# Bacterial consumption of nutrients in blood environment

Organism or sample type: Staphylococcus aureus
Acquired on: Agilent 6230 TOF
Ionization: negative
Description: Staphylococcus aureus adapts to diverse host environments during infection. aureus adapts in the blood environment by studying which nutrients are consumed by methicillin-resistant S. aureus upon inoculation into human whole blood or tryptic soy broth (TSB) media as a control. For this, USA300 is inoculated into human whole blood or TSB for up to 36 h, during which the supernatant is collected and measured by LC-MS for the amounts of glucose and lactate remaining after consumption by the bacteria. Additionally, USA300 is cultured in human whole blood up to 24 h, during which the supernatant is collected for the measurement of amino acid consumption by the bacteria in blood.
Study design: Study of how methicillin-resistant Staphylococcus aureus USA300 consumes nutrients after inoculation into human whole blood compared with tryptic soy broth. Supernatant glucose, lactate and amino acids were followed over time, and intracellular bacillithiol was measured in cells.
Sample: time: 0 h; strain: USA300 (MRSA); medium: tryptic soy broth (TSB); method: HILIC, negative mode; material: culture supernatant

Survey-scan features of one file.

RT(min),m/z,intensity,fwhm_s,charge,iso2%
4.29,236.091,6.9e3,6,-,-
4.29,764.337,6.9e3,5,-,-
4.31,497.043,1.5e4,17,-,-
4.31,503.032,1.1e4,16,-,-
4.33,435.043,3.7e4,17,1,69
4.33,716.323,3.1e4,16,1,-
4.33,459.046,2.9e4,11,1,-
4.33,767.372,2.4e4,20,1,-
4.33,447.072,2.1e4,16,-,-
4.33,545.206,1.0e4,11,-,-
4.33,515.058,9.2e3,13,-,-
4.33,466.247,8.2e3,8,-,-
4.33,505.028,7.8e3,9,-,-
4.33,559.243,7.5e3,14,-,-
4.33,477.012,7.4e3,9,-,-
4.33,657.320,6.8e3,13,-,-
4.33,777.163,6.7e3,6,-,-
4.33,686.157,6.6e3,5,-,-
4.33,202.043,6.4e3,7,-,-
4.34,531.240,1.7e4,39,-,-
4.34,611.250,1.0e4,12,-,-
4.34,670.318,9.8e3,17,-,-
4.34,711.330,8.6e3,20,-,-
4.34,729.233,8.0e3,7,-,-
4.34,1037.998,7.8e3,9,-,-
4.34,683.219,7.4e3,5,-,-
4.34,445.296,7.3e3,20,-,-
4.36,831.388,3.8e4,14,1,-
4.36,513.061,2.6e4,15,-,-
4.36,478.087,2.1e4,15,-,-
4.36,506.190,1.7e4,16,-,-
4.36,256.045,1.7e4,9,-,-
4.36,781.206,1.2e4,10,-,-
4.36,591.077,9.1e3,11,-,-
4.36,622.236,9.1e3,11,-,-
4.36,643.297,8.7e3,12,-,-
4.36,735.438,7.3e3,6,-,-
4.38,571.267,4.8e4,16,-,-
4.38,523.089,3.5e4,15,1,-
4.38,587.236,3.0e4,13,-,-
4.38,577.225,2.7e4,15,-,-
4.38,895.345,2.2e4,14,1,-
4.38,178.026,2.2e4,11,-,-
4.38,522.182,2.1e4,16,-,-
4.38,635.233,2.1e4,17,-,-
4.38,142.049,1.6e4,11,-,-
4.38,319.118,1.6e4,5,-,-
4.38,580.107,1.4e4,14,-,-
4.38,507.074,1.4e4,15,-,-
4.38,581.057,1.1e4,8,-,-
4.38,975.439,8.0e3,8,-,-
4.38,692.281,7.1e3,11,-,-
4.38,608.250,6.7e3,9,-,-
4.38,701.314,6.5e3,11,-,-
4.38,660.254,6.4e3,7,-,-
4.38,231.013,6.4e3,13,-,-
4.39,662.282,1.1e4,16,-,-
4.39,306.025,9.8e3,7,-,-
4.39,623.231,9.3e3,22,-,-
4.39,631.257,8.6e3,7,-,-
4.39,651.227,6.4e3,15,-,-
4.41,557.258,2.6e4,21,-,-
4.41,656.319,1.5e4,25,-,-
4.41,672.311,1.5e4,16,-,-
4.41,216.141,1.2e4,28,-,-
4.41,427.190,1.0e4,10,-,-
4.41,676.289,8.4e3,11,-,-
4.41,706.309,7.3e3,8,-,-
4.41,532.244,7.1e3,6,-,-
4.43,604.273,3.4e4,25,-,-
4.43,289.136,3.0e4,21,-,-
4.43,488.277,2.2e4,5,-,-
4.43,642.304,2.2e4,23,1,-
4.43,374.201,1.7e4,13,-,-
4.43,700.309,1.6e4,15,-,-
4.43,573.301,1.3e4,14,-,-
4.43,607.236,1.2e4,15,-,-
4.43,686.330,1.1e4,14,-,-
4.43,588.240,1.0e4,8,-,-
4.43,768.386,9.7e3,6,-,-
4.43,578.256,8.7e3,8,-,-
4.43,576.321,8.0e3,20,-,-
4.43,563.218,7.4e3,8,-,-
4.43,290.129,7.1e3,12,-,-
4.43,166.062,6.3e3,5,-,-
4.44,489.281,4.7e4,6,1,-
4.44,230.010,2.6e4,38,-,-
4.44,682.337,2.4e4,16,1,-
4.44,628.278,2.4e4,13,1,-
4.44,403.138,1.6e4,13,-,-
4.44,543.243,1.5e4,19,-,-
4.44,219.043,1.5e4,21,-,-
4.44,416.172,1.4e4,22,-,-
4.44,411.180,1.3e4,5,-,-
4.44,439.172,1.2e4,8,-,-
4.44,255.027,1.1e4,10,-,-
4.44,407.109,1.0e4,12,-,-
4.44,439.287,9.9e3,27,-,-
4.44,575.331,8.9e3,15,-,-
4.44,589.310,8.6e3,14,-,-
4.44,309.023,6.6e3,7,-,-
4.44,424.170,6.6e3,11,-,-
4.46,235.106,3.3e4,38,-,-
4.46,481.245,1.8e4,25,-,-
4.46,472.195,1.7e4,31,-,-
4.46,443.239,1.6e4,14,-,-
4.46,476.255,1.1e4,12,-,-
4.46,269.120,1.1e4,5,-,-
4.46,506.267,8.3e3,6,-,-
4.46,291.091,7.8e3,5,-,-
4.46,180.063,7.7e3,20,-,-
4.46,668.269,7.2e3,6,-,-
4.48,442.219,3.8e4,12,-,-
4.48,479.259,3.6e4,47,1,-
4.48,475.261,2.9e4,43,-,-
4.48,294.054,2.0e4,51,-,-
4.48,415.193,2.0e4,26,-,-
4.48,361.108,1.9e4,21,-,-
4.48,467.221,1.9e4,25,-,-
4.48,301.130,1.9e4,11,-,-
4.48,278.134,1.6e4,23,-,-
4.48,478.210,1.4e4,13,-,-
4.48,511.233,1.3e4,22,-,-
4.48,511.287,1.1e4,22,-,-
4.48,226.070,7.6e3,27,-,-
4.48,556.294,7.0e3,9,-,-
4.48,176.091,6.5e3,24,-,-
4.49,499.185,3.9e4,18,-,-
4.49,455.240,3.6e4,7,-,-
4.49,279.100,3.6e4,35,-,-
4.49,349.096,3.4e4,61,-,-
4.49,273.084,2.3e4,34,-,-
4.49,421.210,2.2e4,13,-,-
4.49,287.122,1.9e4,6,-,-
4.49,320.152,1.6e4,13,-,-
4.49,369.168,1.6e4,16,-,-
4.49,443.244,1.6e4,10,-,-
4.49,384.155,1.5e4,7,-,-
4.49,593.228,1.5e4,21,-,-
4.49,717.213,1.3e4,16,-,-
4.49,749.378,1.1e4,41,-,-
4.49,423.204,1.0e4,18,-,-
4.49,254.113,9.0e3,20,-,-
4.49,547.234,8.5e3,16,-,-
4.49,473.061,7.5e3,6,-,-
4.49,533.225,6.5e3,14,-,-
4.49,739.195,6.5e3,7,-,-
4.51,357.133,3.4e4,27,-,-
4.51,208.971,2.5e4,52,-,-
4.51,273.140,2.1e4,12,-,-
4.51,434.154,1.8e4,41,-,-
4.51,383.161,1.5e4,21,-,-
4.51,521.172,1.4e4,19,-,-
4.51,236.102,8.7e3,8,-,-
4.51,632.295,7.5e3,9,-,-
4.51,618.309,7.4e3,33,-,-
4.53,301.095,3.1e4,15,-,-
4.53,866.359,1.5e4,18,1,-
4.53,537.106,1.5e4,13,-,-
4.53,585.273,1.3e4,9,-,-
4.53,527.078,1.0e4,11,-,-
4.53,461.087,9.7e3,9,-,-
4.53,491.234,8.7e3,6,-,-
4.53,466.228,7.8e3,12,-,-
4.53,332.152,6.6e3,5,-,-
4.54,426.175,1.8e4,32,-,-
4.54,453.101,1.6e4,12,-,-
4.54,449.060,1.5e4,12,-,-
4.54,316.131,1.4e4,8,-,-
4.54,348.165,1.4e4,8,-,-
4.54,696.352,1.1e4,10,-,-
4.54,451.062,1.1e4,12,-,-
4.54,781.398,1.1e4,17,1,-
4.54,486.221,8.6e3,15,-,-
4.56,269.113,1.5e4,5,-,-
4.56,500.193,1.3e4,17,-,-
4.56,307.087,7.5e3,10,-,-
4.58,888.269,5.2e4,12,1,18
4.58,932.234,2.2e4,13,1,-
4.58,954.217,1.0e4,12,-,-
4.58,378.917,8.0e3,179,-,-
4.58,431.178,7.2e3,32,-,-
4.59,910.251,3.4e4,12,1,17
4.59,482.236,3.0e4,14,-,-
4.59,691.240,2.9e4,14,1,-
4.59,443.630,1.3e4,14,-,-
4.59,713.217,1.3e4,13,1,-
4.59,234.992,1.0e4,14,-,-
4.59,775.218,7.6e3,11,-,-
4.59,641.305,7.6e3,8,-,-
4.59,592.290,7.0e3,6,-,-
4.61,431.166,8.0e3,9,-,-
4.61,510.232,7.8e3,11,-,-
4.61,536.229,7.3e3,6,-,-
4.61,968.006,7.1e3,69,-,-
4.61,512.228,6.9e3,4,-,-
4.63,496.242,2.4e4,6,-,-
4.63,502.208,2.2e4,9,-,-
4.63,504.188,2.2e4,11,-,-
4.63,532.225,1.6e4,11,-,-
4.63,533.217,1.1e4,5,-,-
4.63,753.237,1.1e4,15,-,-
4.63,384.028,1.0e4,13,-,-
4.63,758.249,1.0e4,6,-,-
4.63,581.292,7.9e3,9,-,-
4.64,607.320,4.4e4,9,1,-
4.64,567.288,3.0e4,9,1,-
4.64,335.143,2.3e4,11,-,-
4.64,692.366,1.8e4,7,1,-
4.64,518.204,1.6e4,12,-,-
4.64,597.292,1.5e4,17,-,-
4.64,625.283,1.2e4,19,1,-
4.64,595.287,1.2e4,11,-,-
4.64,669.216,1.2e4,5,-,-
4.64,366.016,1.0e4,8,-,-
4.64,676.339,9.9e3,6,1,-
4.64,92.927,9.4e3,20,-,-
4.64,292.142,9.1e3,6,-,-
4.64,662.260,8.5e3,5,-,-
4.64,520.261,8.0e3,20,-,-
4.64,484.221,7.2e3,10,-,-
4.66,469.217,2.3e4,10,-,-
4.66,130.086,9.4e3,33,-,-
4.66,593.296,8.7e3,7,-,-
4.68,449.137,9.3e3,8,-,-
4.69,236.022,4.7e4,6,-,-
4.69,371.125,3.3e4,10,-,-
4.69,498.232,1.8e4,12,-,-
4.69,494.232,9.7e3,22,-,-
4.69,585.261,7.3e3,6,-,-
4.69,124.955,6.6e3,11,-,-
4.71,311.098,1.3e4,14,-,-
4.71,361.104,8.5e3,6,-,-
4.71,845.272,7.1e3,7,-,-
4.73,632.297,4.0e4,7,-,-
4.73,442.185,1.9e4,11,-,-
4.73,495.299,1.8e4,16,1,52
4.73,275.119,1.6e4,19,-,-
4.73,234.988,1.0e4,10,-,-
4.73,150.041,6.5e3,5,-,-
4.74,703.158,4.7e4,13,1,-
4.74,398.164,1.9e4,66,-,-
4.74,725.142,1.8e4,13,-,-
4.74,186.017,1.6e4,10,-,-
4.74,490.183,1.5e4,24,-,-
4.74,404.112,1.3e4,9,-,-
4.74,548.289,8.8e3,58,-,-
4.74,208.932,7.4e3,6,-,-
4.76,440.119,5.3e4,9,-,-
4.76,389.122,3.0e4,8,-,-
4.76,365.164,2.1e4,4,-,-
4.76,335.085,2.0e4,33,-,-
4.76,317.092,1.7e4,18,-,-
4.76,694.272,7.3e3,19,-,-
4.78,379.191,1.9e4,12,-,-
4.78,432.148,1.5e4,17,-,-
4.78,524.255,1.5e4,11,-,-
4.78,341.121,9.7e3,6,-,-
4.78,321.129,8.7e3,8,-,-
4.78,299.096,7.8e3,13,-,-
4.79,451.230,2.2e4,10,-,-
4.79,287.122,2.1e4,9,-,-
4.79,535.245,7.8e3,9,-,-
4.81,401.112,5.7e4,12,-,-
4.81,203.082,5.0e4,4,-,-
4.81,261.041,2.4e4,4,-,-
4.81,705.336,1.7e4,10,-,-
4.81,808.304,1.5e4,5,-,-
4.81,561.278,8.3e3,7,-,-
4.83,586.266,3.6e4,8,-,-
4.83,249.087,3.6e4,4,-,-
4.83,241.056,3.1e4,4,-,-
4.83,588.110,3.0e4,10,-,-
4.83,408.177,2.8e4,7,-,-
4.83,492.251,1.8e4,7,-,-
4.83,264.933,9.8e3,173,-,-
4.84,327.123,4.5e4,24,-,-
4.84,613.308,2.9e4,20,1,-
4.84,272.120,2.2e4,4,-,-
4.84,607.216,1.9e4,10,-,-
4.84,466.137,1.3e4,8,-,-
4.84,470.241,1.2e4,4,-,-
4.84,600.307,8.0e3,11,-,-
4.86,210.075,5.6e4,6,-,-
4.86,421.214,5.2e4,22,-,-
4.86,221.091,5.2e4,19,-,-
4.86,587.368,4.0e4,9,-,-
4.86,390.181,3.6e4,18,-,-
4.86,320.156,3.1e4,8,-,-
4.86,467.232,3.0e4,5,-,-
4.86,386.135,3.0e4,13,-,-
4.86,475.248,2.9e4,10,-,-
4.86,560.310,2.8e4,13,-,-
4.86,635.332,2.5e4,12,-,-
4.86,202.048,2.4e4,4,-,-
4.86,493.235,2.3e4,15,-,-
4.86,458.259,1.9e4,16,-,-
4.86,180.972,1.6e4,68,-,-
4.86,606.316,1.4e4,6,-,-
4.86,607.331,1.4e4,9,-,-
4.86,663.370,1.4e4,11,-,-
4.86,531.219,1.3e4,8,-,-
4.86,220.075,1.3e4,8,-,-
4.86,638.332,1.2e4,8,-,-
4.86,659.374,1.1e4,12,-,-
4.86,258.069,1.1e4,26,-,-
4.86,500.272,1.1e4,5,-,-
4.86,766.498,1.1e4,10,-,-
4.86,756.470,1.1e4,7,-,-
4.88,582.273,5.6e4,20,1,47
4.88,232.125,4.9e4,7,-,-
4.88,456.231,4.8e4,7,-,-
4.88,440.178,4.7e4,6,-,-
4.88,264.119,4.6e4,24,-,-
4.88,465.247,4.5e4,9,-,-
4.88,382.184,4.3e4,58,-,-
4.88,523.240,4.1e4,23,-,-
4.88,381.194,3.9e4,4,-,-
4.88,403.229,3.9e4,13,-,-
4.88,645.366,3.0e4,18,1,-
4.88,477.263,2.9e4,4,-,-
4.88,399.217,2.7e4,11,-,-
4.88,696.426,2.5e4,16,-,-
4.88,275.071,2.4e4,14,-,-
4.88,405.222,2.4e4,10,-,-
4.88,458.197,2.4e4,16,-,-
4.88,427.182,2.4e4,12,-,-
4.88,466.239,2.3e4,14,-,-
4.88,520.275,2.2e4,13,-,-
4.88,171.005,2.2e4,14,-,-
4.88,459.231,2.2e4,9,-,-
4.88,524.337,2.1e4,8,-,-
4.88,501.240,2.1e4,18,-,-
4.88,289.079,2.0e4,11,-,-
4.88,404.163,2.0e4,10,-,-
4.88,631.382,1.8e4,11,-,-
4.88,424.180,1.8e4,4,-,-
4.88,232.058,1.7e4,4,-,-
4.88,499.229,1.6e4,13,-,-
4.88,641.399,1.3e4,10,-,-
4.88,531.352,1.3e4,8,-,-
4.88,699.363,1.3e4,6,-,-
4.88,348.152,1.3e4,7,-,-
4.88,385.239,1.2e4,5,-,-
4.88,726.467,1.2e4,9,-,-
4.88,252.107,1.1e4,5,-,-
4.88,512.243,1.1e4,9,-,-
4.88,194.048,1.0e4,14,-,-
4.89,253.099,4.2e4,5,-,-
4.89,280.142,2.9e4,7,-,-
4.89,428.185,2.4e4,13,-,-
4.89,483.225,2.3e4,30,-,-
4.89,476.227,1.3e4,8,-,-
4.89,480.238,1.3e4,21,-,-
4.91,309.110,5.2e4,19,-,-
4.91,626.303,1.7e4,6,-,-
4.93,503.285,3.3e4,6,-,-
4.93,565.267,9.7e3,9,-,-
4.94,180.065,4.4e4,10,-,-
4.94,307.114,4.4e4,8,-,-
4.94,580.323,4.1e4,4,-,-
4.94,550.317,3.5e4,7,-,-
4.94,671.397,3.0e4,19,1,-
4.94,248.055,2.6e4,7,-,-
4.94,592.318,2.4e4,13,-,-
4.94,226.074,2.4e4,7,-,-
4.94,594.312,2.4e4,5,-,-
4.94,451.119,2.2e4,6,-,-
4.94,411.193,2.1e4,8,-,-
4.94,790.462,2.1e4,6,-,-
4.94,718.411,1.9e4,19,-,-
4.94,585.282,1.9e4,15,-,-
4.94,653.349,1.5e4,7,-,-
4.94,636.328,1.5e4,11,-,-
4.94,218.039,1.5e4,9,-,-
4.94,608.302,1.5e4,23,-,-
4.94,597.288,1.4e4,13,-,-
4.94,655.363,1.4e4,19,-,-
4.94,652.333,1.4e4,8,-,-
4.94,598.286,1.2e4,16,-,-
4.94,703.396,1.2e4,13,-,-
4.94,555.261,1.2e4,8,-,-
4.94,563.284,1.2e4,8,-,-
4.94,543.255,1.2e4,18,-,-
4.94,752.404,1.1e4,15,-,-
4.94,693.365,1.1e4,6,-,-
4.94,611.289,1.1e4,12,-,-
4.94,571.265,1.1e4,7,-,-
4.94,637.337,1.1e4,5,-,-
4.96,408.183,5.2e4,5,-,-
4.96,590.330,4.4e4,13,-,-
4.96,507.254,4.0e4,15,-,-
4.96,576.319,3.8e4,12,-,-
4.96,443.247,3.7e4,18,-,-
4.96,319.110,3.0e4,6,-,-
4.96,508.266,2.4e4,22,-,-
4.96,606.325,2.2e4,8,-,-
4.96,522.285,2.1e4,16,-,-
4.96,605.331,1.9e4,15,-,-
4.96,624.318,1.7e4,9,-,-
